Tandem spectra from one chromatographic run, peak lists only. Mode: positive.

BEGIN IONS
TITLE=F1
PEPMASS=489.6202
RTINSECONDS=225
459.268 122
397.244 83
370.150 66
353.224 94
346.702 59
283.176 78
265.158 110
222.141 143
221.135 280
199.130 84
191.088 72
177.108 643
168.112 103
161.111 70
155.099 65
133.084 999
131.070 58
124.078 127
102.066 90
90.061 63
89.058 611
80.056 66
END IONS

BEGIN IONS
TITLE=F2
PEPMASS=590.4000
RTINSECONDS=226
590.408 999
588.383 278
588.309 143
587.319 210
573.384 602
565.667 152
556.795 182
539.277 133
532.201 145
512.224 171
498.341 185
405.101 159
363.234 135
349.175 170
311.201 178
295.146 200
249.163 152
231.030 140
177.097 198
176.113 145
159.086 165
114.053 217
END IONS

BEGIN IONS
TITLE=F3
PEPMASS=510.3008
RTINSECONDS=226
508.284 181
505.289 145
497.980 147
459.280 174
415.254 155
397.242 266
353.219 149
307.834 205
276.842 143
265.158 152
252.169 203
243.147 303
232.124 333
221.134 163
212.128 193
210.112 309
208.141 170
188.104 232
177.111 595
133.083 999
103.064 155
89.058 615
END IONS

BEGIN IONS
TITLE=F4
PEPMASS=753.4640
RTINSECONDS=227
753.471 999
747.468 288
745.441 338
739.369 230
655.359 266
473.172 241
453.319 238
390.109 299
373.190 313
372.240 238
369.159 318
336.216 310
331.171 232
325.125 426
272.103 313
241.193 257
221.137 340
193.047 401
177.112 479
161.094 263
153.062 238
133.084 230
END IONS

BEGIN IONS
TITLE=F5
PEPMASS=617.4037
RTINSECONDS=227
614.444 341
590.805 283
509.970 283
493.200 243
469.263 265
395.262 265
371.228 243
366.101 367
309.166 258
284.174 316
263.185 538
205.145 301
195.123 312
185.076 261
177.111 291
173.125 247
167.108 283
161.115 407
147.101 258
133.085 999
103.095 269
89.056 574
END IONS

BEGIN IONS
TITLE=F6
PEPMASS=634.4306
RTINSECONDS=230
634.434 999
617.424 291
601.342 206
554.961 206
552.733 212
542.230 203
474.059 240
444.169 231
443.272 215
441.179 319
427.309 243
421.327 282
405.234 296
345.051 200
338.226 268
323.220 240
293.196 310
235.100 223
215.041 215
201.120 223
196.117 245
85.022 254
END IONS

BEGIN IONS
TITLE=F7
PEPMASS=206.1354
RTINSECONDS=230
206.136 999
188.123 70
180.042 37
170.113 113
166.125 66
119.079 31
END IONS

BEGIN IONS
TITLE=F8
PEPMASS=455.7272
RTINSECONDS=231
447.206 73
445.224 89
415.168 80
325.132 143
291.215 94
278.124 83
277.095 74
271.128 89
252.243 77
240.102 129
240.012 73
228.125 91
205.141 130
193.048 999
189.042 91
175.137 75
169.051 89
133.094 107
131.052 142
117.089 90
103.076 97
103.038 113
END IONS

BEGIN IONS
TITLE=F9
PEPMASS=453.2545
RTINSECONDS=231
447.232 228
400.164 251
397.234 268
348.999 172
315.934 216
306.134 247
279.183 172
268.160 244
267.048 220
261.146 283
245.039 230
238.076 180
237.070 266
219.156 465
196.085 240
194.048 177
193.047 999
189.041 168
161.114 386
149.021 177
145.118 230
133.083 220
END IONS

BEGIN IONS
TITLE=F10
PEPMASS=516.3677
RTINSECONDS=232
516.373 999
500.351 500
499.346 840
428.238 430
423.288 184
411.251 181
396.223 184
383.276 194
322.134 174
293.202 251
292.163 154
256.121 186
252.128 181
248.143 231
232.982 157
225.107 164
220.149 196
215.120 166
161.114 278
147.072 259
115.037 229
103.074 345
END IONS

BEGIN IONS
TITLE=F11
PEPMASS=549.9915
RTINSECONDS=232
513.289 93
383.005 96
343.193 112
309.184 131
281.175 89
251.086 85
245.136 192
243.156 94
221.140 152
200.123 85
199.123 254
195.132 84
179.124 126
177.110 999
146.092 160
133.083 807
131.069 242
115.073 112
106.063 98
102.067 370
90.059 101
89.065 175
END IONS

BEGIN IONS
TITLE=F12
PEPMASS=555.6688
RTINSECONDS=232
553.253 98
353.217 92
335.130 76
319.218 77
295.176 182
294.167 77
282.193 90
265.161 97
252.163 85
221.141 293
206.111 80
199.126 89
177.111 375
168.102 187
155.102 94
147.066 80
134.083 78
133.084 999
132.067 87
114.082 80
103.035 204
89.058 469
END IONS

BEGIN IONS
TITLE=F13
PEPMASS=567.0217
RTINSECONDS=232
565.351 284
563.346 85
525.288 53
353.214 67
265.167 124
243.145 145
222.141 105
221.135 506
199.124 125
195.118 59
177.112 503
168.110 53
166.087 52
155.097 281
146.098 69
134.091 90
133.085 999
131.072 103
124.076 79
90.063 58
89.059 768
87.042 77
END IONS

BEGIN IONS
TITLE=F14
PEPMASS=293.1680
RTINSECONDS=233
267.038 356
265.079 291
257.183 303
247.167 999
233.123 329
231.173 265
203.087 250
188.133 257
159.115 257
157.043 280
145.045 360
137.055 307
123.091 197
115.038 314
109.026 170
95.084 140
END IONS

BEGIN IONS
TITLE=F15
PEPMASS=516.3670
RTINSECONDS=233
516.371 686
501.386 177
500.392 140
500.353 188
499.348 999
495.315 142
442.302 142
397.233 160
353.215 133
341.227 135
303.109 149
297.066 126
274.980 162
205.146 128
191.123 272
189.067 146
161.116 276
147.097 341
103.076 151
101.043 163
89.048 133
83.046 139
END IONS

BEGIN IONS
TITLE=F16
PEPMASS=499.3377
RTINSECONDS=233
499.344 290
497.131 169
464.202 162
394.219 164
325.127 221
316.178 208
296.172 169
237.073 257
232.127 203
221.143 171
208.094 173
205.145 242
201.163 214
194.052 173
193.047 999
175.129 218
166.103 197
159.130 227
133.084 208
117.056 225
103.078 348
89.060 216
END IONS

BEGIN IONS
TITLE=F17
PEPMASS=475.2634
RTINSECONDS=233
472.249 441
467.256 391
454.266 352
375.144 283
355.024 364
301.705 565
297.115 267
287.131 318
277.136 283
254.150 403
250.999 298
237.069 565
233.069 337
228.119 372
221.134 298
206.130 387
193.046 999
177.109 438
149.023 623
135.109 263
89.068 337
89.056 426
END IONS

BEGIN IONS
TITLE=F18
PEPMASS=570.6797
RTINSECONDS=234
531.344 202
498.117 200
415.249 386
397.233 229
301.177 200
295.689 219
254.109 221
243.152 198
236.122 202
232.123 237
221.135 208
219.008 194
191.782 202
177.110 938
176.102 186
161.115 223
147.065 225
134.090 239
133.082 999
102.068 184
89.055 306
87.043 178
END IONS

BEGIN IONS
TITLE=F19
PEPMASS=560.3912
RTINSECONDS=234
560.399 999
558.334 100
544.376 221
543.370 329
533.957 111
485.331 104
414.749 68
365.251 99
287.199 65
274.137 62
250.807 115
239.126 72
205.141 109
173.130 63
172.114 77
161.116 95
159.131 68
147.094 61
133.083 169
103.036 86
101.055 78
99.043 61
END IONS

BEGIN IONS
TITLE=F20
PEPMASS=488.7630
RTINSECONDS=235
486.340 269
470.308 351
455.223 216
338.122 161
323.170 159
284.211 159
281.099 384
275.165 173
275.123 180
254.997 216
237.079 416
232.123 205
224.043 182
193.047 999
188.101 161
177.108 426
161.112 248
133.083 362
117.053 166
102.062 178
101.056 187
87.042 396
END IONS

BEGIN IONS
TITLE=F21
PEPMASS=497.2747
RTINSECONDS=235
478.750 89
458.229 77
445.905 68
433.030 79
394.705 92
325.666 74
308.114 85
282.169 67
281.193 84
266.204 86
237.079 257
230.144 72
194.049 254
193.046 999
177.118 90
177.053 85
161.113 72
150.123 77
147.100 174
117.091 93
117.056 82
89.058 149
END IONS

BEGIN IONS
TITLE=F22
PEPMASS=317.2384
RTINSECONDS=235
317.243 886
315.193 97
315.157 189
283.351 30
281.144 46
277.179 98
272.216 97
270.194 65
264.986 68
253.095 65
227.141 71
213.085 75
201.122 20
199.179 52
199.150 50
198.215 97
198.184 999
197.141 127
185.062 115
183.108 55
101.058 74
END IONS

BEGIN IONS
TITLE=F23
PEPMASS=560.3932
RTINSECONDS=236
560.395 999
544.538 168
543.372 577
503.330 102
498.998 109
481.374 108
477.179 132
464.954 93
403.713 104
370.078 90
365.254 99
355.219 92
351.246 142
305.168 117
287.154 100
233.131 89
228.119 119
176.105 102
175.098 112
171.098 109
133.091 102
103.074 119
END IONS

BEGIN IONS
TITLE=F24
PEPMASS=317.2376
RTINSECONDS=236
317.241 999
315.201 122
315.156 321
299.198 136
290.107 292
283.192 156
271.200 153
261.144 207
259.195 207
255.202 119
254.117 145
243.132 182
229.118 74
217.076 253
199.192 190
198.184 556
160.088 199
159.113 187
152.061 193
149.058 176
111.080 102
END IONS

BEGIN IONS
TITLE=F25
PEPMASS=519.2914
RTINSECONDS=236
517.288 223
513.278 321
510.798 208
431.182 204
371.118 474
369.698 232
350.157 261
327.208 182
309.234 182
299.187 240
284.113 343
251.103 187
231.127 182
228.158 335
228.116 424
226.089 196
194.042 300
193.048 999
192.141 240
173.079 240
155.071 206
133.085 237
END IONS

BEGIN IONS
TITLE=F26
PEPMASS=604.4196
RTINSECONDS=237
604.422 999
602.402 82
602.333 105
587.395 400
540.625 69
539.504 66
446.243 70
321.851 90
307.204 97
265.163 102
249.164 127
236.102 62
232.119 73
197.126 66
193.045 68
191.123 95
164.067 64
161.115 146
147.098 97
145.080 75
129.093 68
103.036 98
END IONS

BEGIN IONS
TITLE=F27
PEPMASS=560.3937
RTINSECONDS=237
560.400 999
558.355 123
557.785 92
543.376 214
503.123 94
443.142 110
383.266 80
377.239 87
351.244 94
304.151 81
256.793 85
238.148 89
233.145 91
233.068 123
228.119 85
221.136 171
212.115 104
211.019 130
205.140 80
191.123 138
189.102 133
133.083 105
END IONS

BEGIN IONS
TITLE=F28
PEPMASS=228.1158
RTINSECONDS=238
228.116 999
225.035 79
209.919 109
209.150 91
134.960 60
113.053 173
109.088 22
82.024 121
END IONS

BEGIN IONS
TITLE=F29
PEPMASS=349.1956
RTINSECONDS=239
349.200 218
333.202 178
332.192 145
331.190 999
319.987 42
315.201 84
313.181 53
285.185 176
280.833 54
273.147 81
268.174 46
267.177 92
257.186 187
245.152 44
239.174 52
238.167 46
224.153 57
201.113 43
193.069 63
185.137 47
153.090 44
127.109 49
END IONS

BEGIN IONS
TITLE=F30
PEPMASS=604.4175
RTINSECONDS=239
602.405 484
588.394 786
587.404 633
529.373 450
404.152 455
398.202 465
353.910 731
330.156 524
325.232 608
293.196 465
292.133 410
240.109 761
239.149 910
229.155 420
219.154 450
177.111 999
165.086 470
148.100 509
133.086 623
103.072 445
103.060 479
103.038 435
END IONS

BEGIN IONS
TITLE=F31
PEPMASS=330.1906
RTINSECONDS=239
313.175 375
307.208 999
305.922 690
305.098 442
300.152 483
299.160 422
297.175 402
288.913 422
275.196 396
273.153 483
267.181 422
264.935 496
261.150 644
257.190 416
239.179 516
232.903 382
223.116 449
212.052 623
211.109 496
197.090 349
187.097 402
139.111 570
END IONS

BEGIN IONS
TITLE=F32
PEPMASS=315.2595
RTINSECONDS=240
313.209 24
299.194 32
296.140 23
281.172 22
279.161 25
251.170 36
243.134 25
227.173 30
213.200 131
212.199 999
197.071 24
184.121 24
183.102 22
175.107 23
163.100 23
159.114 27
157.077 29
155.137 22
135.116 20
131.081 22
113.058 23
104.068 21
END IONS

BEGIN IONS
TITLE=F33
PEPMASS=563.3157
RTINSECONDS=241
561.342 481
548.375 382
545.353 398
543.374 497
514.516 565
508.000 387
499.226 382
479.754 476
454.952 387
387.173 512
375.220 570
372.115 486
361.150 387
328.669 544
296.204 659
281.095 408
253.105 549
194.046 528
193.050 999
177.110 716
162.075 429
133.083 512
END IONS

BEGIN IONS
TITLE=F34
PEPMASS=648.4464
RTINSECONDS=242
648.450 999
632.430 215
631.426 132
539.155 121
470.059 148
452.268 123
395.179 121
328.219 124
321.195 123
317.172 139
263.180 105
262.188 109
228.113 123
215.135 126
208.088 109
191.125 259
176.964 139
161.123 201
161.081 112
133.085 356
103.071 150
89.054 187
END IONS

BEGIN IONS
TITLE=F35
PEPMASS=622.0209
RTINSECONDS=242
622.027 999
619.417 70
618.400 83
614.267 69
558.005 65
540.003 129
534.514 68
533.970 58
477.674 65
396.258 58
395.968 76
373.971 56
348.050 63
289.925 57
289.212 56
285.113 55
280.875 59
269.936 83
237.071 65
227.919 72
124.076 56
87.044 74
END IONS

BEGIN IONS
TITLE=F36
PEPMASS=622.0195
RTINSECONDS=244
619.401 273
619.294 235
475.984 206
394.949 169
350.670 206
285.954 196
281.099 239
278.092 191
267.937 258
265.156 223
261.123 183
237.077 333
232.125 264
229.922 183
194.052 194
193.051 999
188.109 189
179.067 179
177.107 314
145.018 194
133.081 256
89.063 331
END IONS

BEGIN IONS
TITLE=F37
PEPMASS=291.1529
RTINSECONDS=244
289.145 130
274.182 87
274.138 94
273.177 161
273.148 227
269.937 87
262.287 124
246.154 170
245.152 999
244.113 124
243.134 90
233.109 71
229.029 154
227.143 140
226.175 135
199.152 179
189.124 185
183.113 183
171.077 181
123.042 140
END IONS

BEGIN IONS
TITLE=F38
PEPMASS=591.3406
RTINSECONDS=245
589.558 25
589.074 22
504.769 20
279.190 144
278.188 999
265.170 20
243.119 31
233.130 169
177.110 49
153.056 23
133.084 88
131.071 28
89.057 29
END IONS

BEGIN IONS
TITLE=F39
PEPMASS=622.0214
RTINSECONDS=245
565.019 392
558.013 612
540.004 999
539.258 521
477.994 897
465.220 403
456.007 451
428.172 371
415.966 725
414.954 371
413.970 972
299.117 435
297.079 414
278.187 870
274.932 526
270.939 510
219.116 446
194.051 725
153.060 537
133.078 617
127.045 473
89.058 419
END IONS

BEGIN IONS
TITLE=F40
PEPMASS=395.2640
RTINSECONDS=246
393.217 141
388.202 71
386.233 342
361.216 312
359.215 249
353.151 234
351.222 252
341.196 160
337.024 182
332.207 260
299.151 48
273.155 260
267.174 371
177.107 89
133.093 282
131.081 197
119.083 234
118.084 999
83.020 379
END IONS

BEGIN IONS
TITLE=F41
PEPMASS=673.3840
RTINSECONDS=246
673.384 445
665.867 116
664.874 283
657.369 135
634.232 129
511.047 129
482.248 116
456.275 147
448.200 115
388.251 141
372.285 153
370.983 121
370.151 242
342.189 159
326.120 122
325.136 139
194.045 225
193.046 999
177.111 220
175.109 132
149.021 139
89.057 148
END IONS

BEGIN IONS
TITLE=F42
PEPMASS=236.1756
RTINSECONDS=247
236.176 163
226.214 78
217.010 133
200.139 192
189.124 114
183.176 143
171.111 999
163.149 172
153.083 112
127.087 180
113.096 206
97.098 186
86.104 223
85.098 159
END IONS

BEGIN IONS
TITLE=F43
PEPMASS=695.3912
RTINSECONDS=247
695.397 611
693.463 204
692.477 194
688.426 239
625.330 173
534.234 167
454.774 215
391.197 194
364.228 180
325.149 233
313.100 215
281.096 237
260.093 165
249.158 167
237.075 710
222.994 215
221.128 167
193.046 999
177.109 357
154.070 208
124.076 248
117.092 221
END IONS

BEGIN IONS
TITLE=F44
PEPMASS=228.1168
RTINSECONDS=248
228.119 999
226.024 84
211.094 154
207.074 153
196.137 109
184.129 110
182.015 54
135.121 161
121.100 91
98.970 153
END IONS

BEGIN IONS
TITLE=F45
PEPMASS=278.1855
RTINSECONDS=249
261.183 197
259.092 256
234.136 383
233.131 999
221.145 202
219.103 375
218.108 546
205.102 358
205.074 251
203.076 200
201.122 256
192.087 139
191.083 514
190.130 173
179.081 699
178.077 224
155.081 307
149.027 207
129.069 180
118.070 156
117.066 612
91.052 207
END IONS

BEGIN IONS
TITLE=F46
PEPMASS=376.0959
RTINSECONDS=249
374.222 187
374.112 160
337.190 95
331.144 238
313.195 77
312.153 44
288.198 154
287.148 106
278.136 126
273.105 86
261.191 86
253.193 170
246.163 99
231.116 112
195.053 93
194.051 106
193.045 999
190.086 92
103.032 20
END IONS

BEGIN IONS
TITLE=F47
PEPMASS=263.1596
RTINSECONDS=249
263.164 999
244.142 135
218.158 181
217.162 371
206.138 91
203.173 141
202.029 102
193.046 126
175.062 159
END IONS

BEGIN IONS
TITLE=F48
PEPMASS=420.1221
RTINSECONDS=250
415.029 80
403.095 84
387.231 89
387.168 86
386.096 109
385.092 805
359.070 471
343.077 124
342.068 120
341.062 478
321.158 81
319.170 82
318.170 84
297.034 144
237.072 569
194.048 163
193.048 999
191.092 87
183.096 104
175.146 90
149.021 84
118.085 85
END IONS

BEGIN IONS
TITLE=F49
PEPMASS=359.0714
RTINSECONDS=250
357.143 37
346.204 74
341.069 340
322.216 135
317.215 60
305.199 69
300.159 39
297.038 54
289.212 95
283.790 110
276.205 54
247.093 102
244.119 69
233.134 74
195.053 91
194.056 51
193.046 999
189.035 80
170.121 88
149.025 77
91.052 34
END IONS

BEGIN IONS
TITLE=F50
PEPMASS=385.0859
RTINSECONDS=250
385.088 999
368.243 176
350.160 266
349.201 830
347.186 205
332.197 350
327.059 207
301.179 235
293.207 243
261.118 205
257.184 763
256.173 183
241.070 202
221.075 219
220.137 314
193.054 461
172.122 176
170.081 181
156.156 250
145.099 285
124.084 202
103.032 185
END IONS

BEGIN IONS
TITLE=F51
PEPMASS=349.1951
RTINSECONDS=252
349.198 999
347.186 137
333.197 143
333.168 125
331.201 252
305.218 118
301.166 143
285.183 125
279.114 142
269.186 135
259.201 206
258.182 156
257.188 480
256.227 198
229.130 229
221.076 135
213.150 117
191.103 115
184.114 114
176.912 128
149.130 163
99.076 133
END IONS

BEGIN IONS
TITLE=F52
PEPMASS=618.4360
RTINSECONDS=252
618.445 999
616.347 84
615.980 153
609.894 74
604.432 86
601.420 191
593.365 74
543.377 134
525.278 74
390.154 71
369.079 88
322.977 104
291.935 103
273.221 71
271.131 101
247.922 92
205.144 106
195.250 163
162.968 148
158.123 70
103.073 82
103.037 110
END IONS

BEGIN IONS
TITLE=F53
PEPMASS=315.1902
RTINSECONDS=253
315.194 999
273.145 37
269.191 104
263.158 39
255.192 38
252.964 37
251.173 52
238.164 47
237.167 48
211.146 43
209.114 83
197.128 40
171.099 40
153.093 79
147.077 39
145.062 36
144.088 40
133.098 94
131.085 44
123.075 39
119.071 36
107.081 68
END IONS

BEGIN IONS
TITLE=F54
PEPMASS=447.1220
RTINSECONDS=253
430.131 307
429.116 999
404.853 126
403.147 130
386.092 212
385.087 915
375.247 147
342.066 159
341.065 230
311.194 193
305.105 271
237.138 128
237.072 598
228.114 125
219.057 123
193.051 634
191.125 137
171.083 191
151.075 160
150.051 159
121.103 137
103.040 167
END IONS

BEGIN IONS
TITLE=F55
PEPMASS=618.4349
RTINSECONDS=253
618.431 999
616.410 347
615.322 227
601.424 213
569.313 156
567.352 184
439.232 130
430.270 130
381.177 160
375.204 149
295.154 134
289.929 130
281.200 160
271.158 168
269.908 139
267.056 140
249.007 149
227.947 128
131.068 165
117.089 179
103.073 132
89.052 173
END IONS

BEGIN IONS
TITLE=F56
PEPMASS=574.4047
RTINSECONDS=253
546.349 171
485.231 166
369.190 173
284.141 194
283.169 301
282.189 230
269.137 206
232.135 229
222.155 237
221.136 369
205.139 237
193.048 294
190.119 161
177.110 926
159.101 203
155.102 319
133.083 999
131.063 239
124.078 194
119.948 170
102.067 201
89.057 466
END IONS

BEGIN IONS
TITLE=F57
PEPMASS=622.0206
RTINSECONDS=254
622.025 999
620.444 86
618.440 138
527.361 66
517.099 51
504.022 53
477.978 69
475.983 51
394.979 52
378.666 61
378.221 50
353.957 51
281.148 81
274.927 70
265.169 73
225.916 52
191.958 52
161.112 58
148.094 59
146.088 50
133.108 59
89.056 106
END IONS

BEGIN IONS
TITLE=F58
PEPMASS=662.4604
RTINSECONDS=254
660.454 551
660.398 610
645.458 999
634.031 487
483.276 507
452.996 482
436.203 438
426.659 556
408.848 428
392.214 413
351.234 423
294.168 448
221.144 404
205.152 738
192.131 433
191.130 649
177.115 536
133.082 576
117.105 541
117.060 433
103.078 409
101.059 635
END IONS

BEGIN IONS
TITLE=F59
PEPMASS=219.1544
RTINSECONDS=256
202.146 163
202.094 64
201.233 47
201.145 999
145.124 30
128.115 57
127.136 97
127.107 380
109.100 51
END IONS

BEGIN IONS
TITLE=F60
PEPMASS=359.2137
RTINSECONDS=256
359.217 999
357.207 46
342.228 33
341.207 157
340.252 39
320.221 74
319.227 252
319.085 31
301.218 106
299.154 42
277.229 36
277.181 48
273.217 90
255.210 63
241.123 34
203.177 116
201.183 35
195.101 36
193.117 30
173.134 31
169.103 34
127.108 37
END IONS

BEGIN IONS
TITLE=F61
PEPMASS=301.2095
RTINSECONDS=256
284.175 357
283.187 461
273.223 309
273.185 297
270.122 361
255.213 526
241.136 321
215.180 453
214.170 638
202.170 345
200.143 357
199.143 999
185.132 493
182.098 285
174.136 465
173.134 766
159.112 558
157.098 321
147.112 514
129.052 297
123.115 561
109.098 337
END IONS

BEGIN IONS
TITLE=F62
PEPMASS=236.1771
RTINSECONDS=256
226.209 42
219.742 93
219.158 221
217.084 117
212.956 109
201.144 356
191.097 100
183.167 139
175.148 126
173.102 159
170.128 999
165.131 21
161.131 112
158.901 154
154.929 79
145.111 132
127.106 138
126.079 84
97.049 123
END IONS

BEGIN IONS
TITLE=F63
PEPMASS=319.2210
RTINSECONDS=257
319.226 999
302.228 117
301.213 822
299.195 97
299.165 88
278.184 250
277.178 589
274.222 342
273.223 485
255.210 180
238.133 100
231.174 126
203.179 291
199.146 150
193.114 180
189.126 87
173.131 172
147.116 196
139.111 92
137.092 87
127.113 91
123.116 105
END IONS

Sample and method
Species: Homo sapiens
MS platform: maXis
Preparation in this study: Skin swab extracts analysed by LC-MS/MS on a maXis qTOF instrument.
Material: skin swab extract
Data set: skin swabs
